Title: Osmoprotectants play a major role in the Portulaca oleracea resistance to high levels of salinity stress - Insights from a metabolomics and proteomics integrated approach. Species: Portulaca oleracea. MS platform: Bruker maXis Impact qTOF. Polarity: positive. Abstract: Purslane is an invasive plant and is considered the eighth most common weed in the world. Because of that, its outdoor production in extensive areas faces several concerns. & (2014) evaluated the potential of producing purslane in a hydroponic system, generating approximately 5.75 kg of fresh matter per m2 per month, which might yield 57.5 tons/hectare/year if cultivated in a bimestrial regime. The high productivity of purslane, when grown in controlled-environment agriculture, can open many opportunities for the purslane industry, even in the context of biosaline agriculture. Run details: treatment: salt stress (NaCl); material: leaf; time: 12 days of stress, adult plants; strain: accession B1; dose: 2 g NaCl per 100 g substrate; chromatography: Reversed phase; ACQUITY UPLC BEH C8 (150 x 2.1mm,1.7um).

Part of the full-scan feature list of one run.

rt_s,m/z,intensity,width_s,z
1016,545.4,2.1e3,6,-
1016,172.1,1.8e3,8,-
1016,756.5,1.8e3,6,-
1016,469.3,1.7e3,14,-
1017,81.0,2.4e3,14,-
1017,754.5,1.3e3,5,-
1017,626.4,1.9e3,5,-
1017,446.9,2.7e3,6,-
1017,370.3,1.9e3,8,-
1017,619.9,1.4e3,5,-
1018,455.1,2.4e3,12,-
1018,310.9,2.4e3,7,-
1018,619.4,2.0e3,12,-
1018,677.4,2.1e3,9,-
1018,409.3,1.9e3,3,-
1018,245.0,1.6e3,9,-
1018,122.1,1.6e3,7,-
1019,473.3,1.7e3,3,-
1019,517.4,1.5e3,3,-
1019,530.8,1.5e3,3,-
1019,429.3,2.0e3,5,-
1019,546.8,1.8e3,4,-
1019,150.1,1.5e3,7,-
1019,614.8,1.5e3,3,-
1019,391.3,1.1e3,4,-
1020,494.6,2.0e3,15,-
1020,495.2,1.7e3,7,-
1020,677.9,1.5e3,3,-
1020,616.9,2.2e3,7,-
1020,412.8,1.8e3,2,-
1020,426.8,2.6e3,4,-
1020,617.4,1.5e3,2,-
1021,485.3,2.4e3,8,-
1021,409.3,2.2e3,3,-
1021,124.9,2.8e3,6,-
1021,494.8,2.4e3,5,-
1021,304.3,1.2e3,3,-
1021,754.0,1.2e3,2,-
1021,675.4,2.3e3,5,-
1022,264.8,2.8e3,6,-
1022,265.1,2.4e3,6,-
1022,523.6,1.7e3,9,-
1022,562.8,1.5e3,3,-
1022,606.9,2.3e3,4,-
1022,358.9,1.4e3,4,-
1022,606.4,2.4e3,5,-
1022,665.0,2.2e3,6,-
1022,266.8,1.9e3,4,-
1023,368.4,2.9e3,7,-
1023,674.9,2.4e3,7,-
1023,179.1,2.3e3,13,-
1023,471.1,1.8e3,3,-
1023,222.8,1.6e3,6,-
1023,373.1,1.3e3,2,-
1023,341.2,2.2e3,6,-
1023,409.3,1.5e3,3,-
1023,229.2,1.4e3,2,-
1023,521.8,1.4e3,2,-
1024,343.1,2.7e3,2,-
1024,399.3,1.5e3,2,-
1024,664.5,2.7e3,6,-
1024,246.1,2.2e3,2,-
1024,422.3,2.2e3,2,-
1024,406.3,2.1e3,2,-
1024,241.2,1.5e3,2,-
1024,389.0,1.5e3,4,-
1024,338.3,2.6e3,3,-
1024,195.1,2.1e3,6,-
1024,365.2,1.7e3,4,-
1025,212.1,1.7e3,4,-
1025,485.8,2.9e3,3,-
1025,279.9,2.7e3,2,-
1025,135.9,2.6e3,5,-
1025,469.8,2.4e3,1,-
1025,220.0,2.4e3,6,-
1025,304.9,2.1e3,4,-
1025,297.9,2.1e3,2,-
1025,284.9,1.7e3,2,-
1025,449.8,1.5e3,2,-
1025,313.9,2.7e3,1,-
1025,265.9,2.0e3,1,-
1025,331.9,1.8e3,3,-
1025,222.1,1.8e3,4,-
1026,306.9,2.7e3,2,-
1026,250.9,2.6e3,1,-
1026,118.5,2.3e3,2,-
1026,179.0,2.2e3,9,-
1026,273.9,2.2e3,3,-
1026,159.9,1.7e3,6,-
1026,290.9,2.7e3,3,-
1026,120.0,2.6e3,3,-
1026,107.5,2.5e3,2,-
1026,77.5,2.5e3,3,-
1026,79.5,2.4e3,2,-
1026,289.9,2.1e3,3,-
1026,161.0,2.0e3,6,-
1026,121.0,1.8e3,2,-
1026,103.0,1.6e3,9,-
1026,126.0,2.5e3,2,-
1026,92.5,1.7e3,2,-
1026,244.9,1.5e3,2,-
1027,307.9,2.9e3,3,-
1027,138.0,2.8e3,5,-
1027,147.0,2.3e3,4,-
1027,105.5,1.9e3,3,-
1027,116.5,1.9e3,2,-
1027,248.9,1.2e3,3,-
1027,104.0,2.8e3,3,-
1027,94.0,2.2e3,2,-
1027,131.0,1.6e3,3,-
1027,197.0,2.8e3,6,-
1027,200.0,2.6e3,6,-
1027,253.0,1.8e3,4,-
1028,278.9,1.7e3,4,-
1028,318.9,2.3e3,8,-
1028,119.0,2.5e3,3,-
1028,271.9,1.5e3,6,-
1029,259.9,2.0e3,3,-
1029,276.9,1.8e3,5,-
1029,277.9,1.7e3,10,-
1030,172.0,1.8e3,3,-
1030,151.9,1.6e3,7,-
1030,149.0,2.0e3,5,-
1030,131.0,2.7e3,3,-
1031,200.0,2.5e3,12,-
1031,295.9,2.3e3,9,-
1031,158.0,2.0e3,20,-
1031,167.0,1.7e3,3,-
1032,172.0,2.4e3,2,-
1032,105.5,1.3e3,2,-
1032,251.0,1.1e3,4,-
1033,204.0,2.8e3,6,-
1033,94.0,2.7e3,24,-
1033,282.9,2.3e3,8,-
1033,471.8,1.3e3,4,-
1033,113.0,1.4e3,4,-
1033,275.9,2.4e3,7,-
1033,280.9,1.5e3,5,-
1034,177.0,2.5e3,19,-
1034,295.9,2.4e3,11,-
1034,172.0,2.8e3,3,-
1034,338.0,2.2e3,33,-
1034,258.9,1.8e3,8,-
1034,381.8,1.6e3,4,-
1034,237.0,1.1e3,2,-
1035,123.0,2.4e3,14,-
1035,184.0,1.9e3,24,-
1035,426.8,1.9e3,6,-
1035,196.0,2.4e3,33,-
1036,231.9,1.3e3,3,-
1036,172.0,2.9e3,2,-
1037,149.0,1.8e3,12,-
1037,150.9,2.4e3,3,-
1037,116.0,2.3e3,2,-
1037,168.0,1.5e3,2,-
1037,190.0,2.8e3,3,-
1037,151.9,2.6e3,3,-
1037,149.0,2.5e3,8,-
1038,313.9,2.3e3,5,-
1038,167.0,1.9e3,3,-
1038,191.0,1.7e3,2,-
1039,154.0,2.1e3,19,-
1039,116.0,1.9e3,8,-
1039,200.0,1.8e3,19,-
1039,293.9,1.3e3,5,-
1040,231.9,2.5e3,5,-
1041,204.0,2.8e3,5,-
1042,194.1,1.9e3,8,-
1042,179.0,2.0e3,25,-
1042,277.9,1.2e3,4,-
1042,174.0,2.3e3,31,-
1042,225.1,1.3e3,6,-
1043,162.0,1.6e3,14,-
1044,115.0,1.5e3,3,-
1044,103.0,1.5e3,7,-
1045,280.9,1.8e3,7,-
1045,275.9,2.2e3,13,-
1045,104.5,2.6e3,34,-
1046,305.9,2.4e3,15,-
1046,130.0,1.7e3,3,-
1046,176.0,2.1e3,35,-
1046,246.9,2.0e3,10,-
1046,264.9,1.9e3,16,-
1046,471.8,1.6e3,3,-
1046,282.9,1.4e3,10,-
1047,161.0,1.8e3,16,-
1047,119.1,1.6e3,3,-
1047,408.8,1.5e3,3,-
1048,116.0,1.4e3,3,-
1048,426.8,2.0e3,18,-
1049,280.9,1.7e3,5,-
1050,287.9,1.8e3,10,-
1050,202.0,1.7e3,26,-
1050,158.0,1.5e3,3,-
1050,83.0,1.2e3,3,-
1050,204.0,2.9e3,1,-
1050,103.0,1.1e3,2,-
1051,194.1,1.6e3,13,-
1052,115.0,1.5e3,10,-
1053,275.9,1.4e3,2,-
1054,183.0,2.6e3,4,-
1054,149.0,1.5e3,10,-
1055,246.9,1.2e3,2,-
1056,119.0,1.4e3,4,-
1057,183.0,1.9e3,4,-
1058,149.0,1.7e3,11,-
1058,119.1,1.5e3,6,-
1059,115.0,1.6e3,3,-
1059,98.0,1.8e3,3,-
1059,141.0,1.6e3,3,-
1060,264.9,1.3e3,3,-
1061,86.5,1.7e3,4,-
1061,98.0,2.0e3,3,-
1061,183.0,1.9e3,6,-
1061,100.5,1.8e3,2,-
1063,103.1,1.7e3,6,-
1063,97.5,1.4e3,11,-
1064,161.0,1.2e3,2,-
1064,119.1,1.2e3,4,-
1064,105.0,2.1e3,6,-
1066,106.0,1.5e3,1,-
1067,149.0,1.9e3,2,-
1068,119.1,1.2e3,2,-
1069,105.0,1.9e3,4,-
1070,174.0,1.6e3,7,-
1071,119.1,1.5e3,5,-
1071,106.0,1.4e3,3,-
1074,104.5,1.2e3,2,-
1075,172.0,2.1e3,18,-
1077,146.0,1.5e3,9,-
1079,105.0,1.7e3,3,-
1080,119.1,1.4e3,4,-
1082,87.5,1.4e3,3,-
1085,96.5,1.4e3,5,-
1086,204.0,1.8e3,5,-
1086,149.0,1.8e3,10,-
1087,119.1,1.4e3,3,-
1090,149.0,1.4e3,2,-
1090,88.0,1.3e3,2,-
1092,149.0,2.2e3,15,-
1096,108.5,1.2e3,4,-
1097,96.5,1.7e3,5,-
1102,178.0,1.5e3,7,-
1103,119.1,1.9e3,14,-
1103,131.0,1.8e3,5,-
1104,96.5,2.0e3,4,-
1106,95.5,1.2e3,3,-
1114,131.0,1.1e3,3,-
1115,107.0,1.7e3,6,-
1116,135.9,1.9e3,10,-
1117,119.1,1.8e3,5,-
1122,102.1,1.5e3,2,-
1124,96.5,1.8e3,5,-
1124,131.0,1.2e3,3,-
1126,107.0,1.4e3,3,-
1126,97.0,1.6e3,5,-
1128,105.0,1.8e3,9,-
1129,149.0,2.0e3,62,-
1129,201.0,1.4e3,11,-
1130,205.0,2.3e3,11,-
1130,135.9,1.2e3,3,-
1132,114.0,1.6e3,5,-
1132,96.5,1.7e3,2,-
1135,97.0,1.1e3,3,-
1136,105.0,1.6e3,3,-
1137,102.1,1.5e3,13,-
1140,96.5,1.3e3,5,-
1141,205.0,2.0e3,12,-
1142,201.0,1.4e3,3,-
1145,105.0,1.9e3,29,-
1145,96.5,1.6e3,3,-
1147,102.1,1.5e3,3,-
1152,205.0,1.5e3,5,-
1153,119.1,1.8e3,4,-
1153,96.5,1.9e3,6,-
1154,201.0,1.3e3,5,-
1160,205.0,1.7e3,18,-
1162,119.1,1.6e3,4,-
1163,96.5,1.5e3,4,-
1165,238.0,1.7e3,9,-
1166,102.1,1.6e3,4,-
1166,96.5,1.4e3,2,-
1171,119.1,1.4e3,5,-
1173,96.0,1.5e3,9,-
1173,238.0,1.5e3,4,-
1177,238.0,1.3e3,6,-
1178,205.0,1.5e3,6,-
1179,96.5,1.5e3,2,-
1181,102.1,1.5e3,5,-
1186,238.0,1.8e3,5,-
1187,205.0,1.4e3,4,-
1190,119.1,1.6e3,12,-
1191,236.0,1.6e3,5,-
1191,102.1,1.3e3,4,-
1191,175.0,1.3e3,3,-
1192,238.0,1.4e3,2,-
1194,87.0,1.6e3,5,-
1195,149.0,1.9e3,32,-
1195,236.0,1.3e3,3,-
1204,205.0,1.1e3,3,-
